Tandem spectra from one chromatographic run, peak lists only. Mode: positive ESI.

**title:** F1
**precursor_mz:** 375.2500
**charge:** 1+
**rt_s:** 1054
ProductMz,Relative intensity
217.1605,4
259.1312,31
274.1924,68
291.2209,100
292.2046,7
301.1851,4
317.2277,17
318.1905,21
331.2722,6
357.2888,11
$$$$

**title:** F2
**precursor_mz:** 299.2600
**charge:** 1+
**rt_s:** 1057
ProductMz,Relative intensity
91.0541,18
92.0575,13
97.1015,4
105.0334,100
167.0850,18
181.0642,8
193.1010,10
194.1037,4
203.0848,15
206.1046,7
207.0801,9
207.1075,9
208.0880,9
220.1201,5
221.0955,27
221.1229,8
271.2840,11
281.1319,30
$$$$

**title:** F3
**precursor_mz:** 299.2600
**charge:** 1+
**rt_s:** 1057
ProductMz,Relative intensity
105.0751,15
167.1743,9
181.0268,10
183.1301,6
185.2064,5
194.1432,6
195.1080,9
206.1725,6
215.2745,8
219.1898,6
220.1012,42
221.0874,82
221.9130,5
263.1899,33
271.3098,16
278.7148,6
281.2610,100
282.2454,32
$$$$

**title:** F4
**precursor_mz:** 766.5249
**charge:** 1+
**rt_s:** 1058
ProductMz,Relative intensity
291.2391,3
647.5184,41
748.7748,11
749.5925,100
$$$$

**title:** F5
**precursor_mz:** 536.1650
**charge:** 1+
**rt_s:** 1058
ProductMz,Relative intensity
149.0447,49
167.0551,16
221.0840,10
223.0634,9
225.0424,4
239.0950,6
281.0507,53
299.0613,100
326.9649,3
341.0169,8
344.9761,20
359.0280,15
415.0360,46
$$$$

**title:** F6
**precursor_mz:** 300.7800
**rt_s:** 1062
ProductMz,Relative intensity
140.1431,100
141.1465,7
263.7325,36
264.2344,12
291.7626,4
300.7787,92
$$$$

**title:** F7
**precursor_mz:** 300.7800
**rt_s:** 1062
ProductMz,Relative intensity
140.1512,100
141.1494,16
244.0617,3
245.0251,3
263.9343,68
264.9305,3
282.3491,3
283.3166,11
292.0043,27
$$$$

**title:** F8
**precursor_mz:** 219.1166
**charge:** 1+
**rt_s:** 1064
ProductMz,Relative intensity
91.0571,100
95.0552,8
105.0212,6
107.0332,7
113.1247,8
123.0409,5
141.1443,95
145.1435,10
149.1542,39
151.0126,5
159.0322,34
163.1668,32
173.1235,11
177.1343,24
178.0523,11
188.0901,5
191.2104,16
201.1790,53
$$$$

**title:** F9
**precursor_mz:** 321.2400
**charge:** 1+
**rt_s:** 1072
ProductMz,Relative intensity
165.0784,6
183.1110,5
195.1234,6
205.1813,7
211.0734,7
217.1259,13
219.2639,7
235.2458,6
243.0714,12
245.3013,5
261.2227,10
263.2010,7
265.1652,11
275.2612,16
285.2708,10
291.2430,6
293.2234,6
303.2425,100
$$$$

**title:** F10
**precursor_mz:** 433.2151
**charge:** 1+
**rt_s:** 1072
ProductMz,Relative intensity
98.9841,11
105.0334,23
115.0541,23
193.1009,100
$$$$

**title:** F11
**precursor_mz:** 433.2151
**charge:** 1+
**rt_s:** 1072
ProductMz,Relative intensity
104.9778,46
193.0595,9
309.1455,43
313.1378,10
320.9193,5
322.9227,4
415.1857,100
416.1167,3
$$$$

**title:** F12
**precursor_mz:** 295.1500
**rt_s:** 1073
ProductMz,Relative intensity
91.0719,15
217.1046,100
217.8706,3
277.2032,19
$$$$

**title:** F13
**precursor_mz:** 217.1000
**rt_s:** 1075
ProductMz,Relative intensity
95.0532,10
133.0323,10
135.0235,11
147.0720,9
149.0806,7
155.0162,12
157.0790,100
158.1124,24
159.1365,7
161.0152,25
173.1011,20
175.1275,16
175.9790,19
185.1229,5
189.2074,52
199.0693,68
200.0651,4
213.1231,5
$$$$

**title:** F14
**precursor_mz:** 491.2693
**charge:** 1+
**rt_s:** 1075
ProductMz,Relative intensity
105.0332,7
136.0523,5
305.0925,6
361.1556,48
363.1717,9
363.2731,3
378.2617,4
417.2181,100
473.2816,14
$$$$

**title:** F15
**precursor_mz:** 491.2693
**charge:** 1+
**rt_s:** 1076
ProductMz,Relative intensity
363.2570,4
378.3207,4
417.1850,27
430.2491,3
435.2322,19
455.3497,8
473.2754,100
474.2071,4
$$$$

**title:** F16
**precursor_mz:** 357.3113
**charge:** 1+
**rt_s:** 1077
ProductMz,Relative intensity
105.0457,9
191.1243,7
219.1062,27
220.0839,8
235.2062,12
236.1310,26
237.1135,31
238.1341,10
245.2380,8
265.2090,11
283.1988,9
297.1870,9
301.1432,19
311.1512,7
315.1313,12
321.2197,14
339.2094,100
340.1752,17
$$$$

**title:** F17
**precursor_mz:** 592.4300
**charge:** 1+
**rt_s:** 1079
ProductMz,Relative intensity
90.0629,16
121.0646,25
122.0680,11
133.0856,100
134.0889,36
135.0898,10
147.0802,10
165.0907,26
166.0938,14
177.1116,20
178.1149,9
209.1168,8
247.2050,25
248.2087,27
249.2118,17
291.2313,35
292.2346,45
293.2378,37
$$$$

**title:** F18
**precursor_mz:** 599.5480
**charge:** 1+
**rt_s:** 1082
ProductMz,Relative intensity
140.1069,4
348.3076,5
460.4468,63
486.4971,11
487.4798,100
488.4573,3
543.2865,3
$$$$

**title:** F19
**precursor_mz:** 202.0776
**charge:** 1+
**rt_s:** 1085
ProductMz,Relative intensity
61.9153,4
114.1219,4
115.1345,4
129.0191,4
141.0157,71
142.1257,40
159.0452,12
160.0862,13
161.0426,5
173.9394,4
184.1743,100
185.1366,46
$$$$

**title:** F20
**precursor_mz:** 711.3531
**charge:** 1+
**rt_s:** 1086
ProductMz,Relative intensity
413.2234,15
549.6209,10
591.3694,25
598.6857,13
613.5574,11
623.5247,13
626.4448,13
639.5338,11
649.6113,11
650.7460,23
651.5432,47
653.3579,99
668.5559,11
675.6102,28
679.5614,13
692.4963,25
693.4545,100
694.3424,31
$$$$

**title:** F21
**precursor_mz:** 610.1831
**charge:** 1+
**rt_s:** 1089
ProductMz,Relative intensity
149.0446,16
167.0552,5
221.0840,26
239.0946,18
266.9981,3
281.0506,12
285.0091,29
299.0612,22
344.9756,5
355.0695,100
400.9841,11
415.0354,10
418.9944,8
$$$$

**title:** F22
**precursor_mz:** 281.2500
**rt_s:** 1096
ProductMz,Relative intensity
169.1567,6
235.2581,19
245.2831,23
263.2696,100
$$$$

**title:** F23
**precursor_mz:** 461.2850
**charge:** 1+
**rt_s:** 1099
ProductMz,Relative intensity
140.0902,10
220.1305,8
221.0828,8
321.2415,33
339.2620,19
341.1822,29
347.3777,11
348.2692,100
349.2805,31
383.2658,8
401.2527,11
403.3736,9
405.3419,16
417.1955,8
425.3531,9
429.2574,9
443.2081,91
444.2362,29
$$$$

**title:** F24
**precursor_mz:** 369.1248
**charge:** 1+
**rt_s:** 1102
ProductMz,Relative intensity
235.0612,12
247.1635,4
249.1903,5
291.1219,100
291.7692,6
313.1491,29
323.2615,4
327.2112,6
350.2628,5
351.2361,26
$$$$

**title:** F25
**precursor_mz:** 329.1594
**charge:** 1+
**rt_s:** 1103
ProductMz,Relative intensity
116.9975,9
187.0619,16
197.1158,8
207.1602,18
209.0622,100
213.0711,14
217.1003,8
223.0742,8
251.0653,12
252.9399,18
255.1997,6
259.1114,6
268.2682,43
269.1566,27
273.0232,56
301.1862,8
311.1827,65
312.2665,8
$$$$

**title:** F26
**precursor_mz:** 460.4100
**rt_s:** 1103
ProductMz,Relative intensity
140.1115,8
321.2773,22
327.2103,5
339.3119,6
340.1771,11
341.1955,7
347.3297,9
348.3087,100
349.3435,7
354.2088,13
397.2634,5
400.3851,5
404.3306,13
425.2758,5
442.2929,47
443.3401,91
444.0171,6
445.3917,8
$$$$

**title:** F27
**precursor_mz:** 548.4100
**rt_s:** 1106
ProductMz,Relative intensity
90.0629,13
121.0646,19
133.0856,100
134.0890,43
165.0907,33
166.0940,20
177.1119,29
178.1150,13
209.1165,15
210.1202,13
247.2053,18
248.2089,17
291.2313,34
292.2344,41
293.2377,42
404.2357,19
405.2380,32
531.3795,30
$$$$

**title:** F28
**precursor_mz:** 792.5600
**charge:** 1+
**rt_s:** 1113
ProductMz,Relative intensity
605.7025,15
606.6427,24
607.6342,100
694.5244,3
707.3386,4
774.5217,5
775.6317,6
$$$$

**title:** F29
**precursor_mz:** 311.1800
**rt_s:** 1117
ProductMz,Relative intensity
105.0494,11
117.0159,8
129.0971,5
131.0617,4
167.0936,12
181.0441,17
193.0695,5
205.0594,8
207.0844,88
219.0814,10
233.1334,100
265.2768,3
293.2112,15
$$$$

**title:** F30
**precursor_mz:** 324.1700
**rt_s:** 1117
ProductMz,Relative intensity
91.0542,2
105.0334,2
232.1118,55
233.1196,38
263.7326,6
324.1742,100
$$$$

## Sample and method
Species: Homo sapiens
Mass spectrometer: LTQ Orbitrap Velos
Time: 48 h
Method: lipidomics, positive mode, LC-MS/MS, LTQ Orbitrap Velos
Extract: MPLEx chloroform/methanol, lipid phase
Material: primary human airway epithelial cells
Treatment: mock infection
Dataset: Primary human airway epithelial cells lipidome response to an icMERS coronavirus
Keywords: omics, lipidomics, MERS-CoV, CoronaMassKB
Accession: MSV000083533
